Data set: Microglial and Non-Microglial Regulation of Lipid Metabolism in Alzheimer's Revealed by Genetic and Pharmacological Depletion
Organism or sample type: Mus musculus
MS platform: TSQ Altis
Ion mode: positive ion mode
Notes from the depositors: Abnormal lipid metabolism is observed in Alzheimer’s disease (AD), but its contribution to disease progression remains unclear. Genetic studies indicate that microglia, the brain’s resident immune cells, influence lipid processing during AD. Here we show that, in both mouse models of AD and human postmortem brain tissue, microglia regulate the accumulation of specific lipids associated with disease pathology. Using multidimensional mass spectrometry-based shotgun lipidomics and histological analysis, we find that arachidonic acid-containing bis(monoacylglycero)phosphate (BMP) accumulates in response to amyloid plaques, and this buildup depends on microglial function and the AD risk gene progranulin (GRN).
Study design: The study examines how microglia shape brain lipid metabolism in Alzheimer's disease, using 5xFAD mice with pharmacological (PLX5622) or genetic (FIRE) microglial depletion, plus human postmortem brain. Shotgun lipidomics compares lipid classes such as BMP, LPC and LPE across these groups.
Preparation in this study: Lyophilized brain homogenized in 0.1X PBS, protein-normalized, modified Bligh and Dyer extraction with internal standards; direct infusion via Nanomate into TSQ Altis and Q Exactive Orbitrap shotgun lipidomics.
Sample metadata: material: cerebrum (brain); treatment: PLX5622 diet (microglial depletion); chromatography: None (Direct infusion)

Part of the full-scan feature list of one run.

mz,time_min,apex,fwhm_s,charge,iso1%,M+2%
929.4,5.50,2.5e5,26,-,-,-
703.1,5.50,2.3e5,6,-,-,-
981.3,5.50,2.1e5,18,-,-,-
686.6,5.50,2.0e5,10,-,-,-
864.0,5.52,2.4e5,7,-,-,-
667.0,5.52,2.2e5,21,-,-,-
714.1,5.52,1.8e5,3,-,-,-
642.6,5.52,1.7e5,11,-,-,-
984.9,5.53,2.6e5,18,-,-,-
920.6,5.53,2.6e5,12,-,-,-
959.4,5.53,2.6e5,20,-,-,-
964.0,5.53,2.5e5,15,-,-,-
630.5,5.53,2.4e5,37,-,-,-
881.4,5.54,2.6e5,15,-,-,-
871.2,5.54,2.3e5,10,-,-,-
979.8,5.54,2.1e5,5,-,-,-
956.9,5.54,2.1e5,7,-,-,-
618.9,5.54,2.0e5,7,-,-,-
664.3,5.54,1.7e5,10,-,-,-
865.7,5.56,2.7e5,26,-,-,-
637.3,5.56,2.4e5,13,-,-,-
651.2,5.56,2.4e5,7,-,-,-
671.7,5.56,2.2e5,8,-,-,-
634.0,5.56,2.1e5,18,-,-,-
947.4,5.56,1.8e5,13,-,-,-
976.2,5.57,2.2e5,14,-,-,-
938.1,5.57,2.1e5,4,-,-,-
636.1,5.57,1.8e5,29,-,-,-
638.0,5.57,1.7e5,18,-,-,-
880.3,5.58,2.5e5,5,-,-,-
868.1,5.58,2.4e5,9,-,-,-
907.3,5.58,2.1e5,11,-,-,-
979.3,5.60,2.5e5,29,-,-,-
944.7,5.60,2.4e5,13,-,-,-
996.3,5.60,2.3e5,30,-,-,-
960.9,5.60,2.1e5,6,-,-,-
612.0,5.60,1.7e5,28,-,-,-
620.6,5.60,1.4e5,5,-,-,-
953.3,5.61,2.6e5,301,-,-,-
909.5,5.61,2.6e5,45,-,-,-
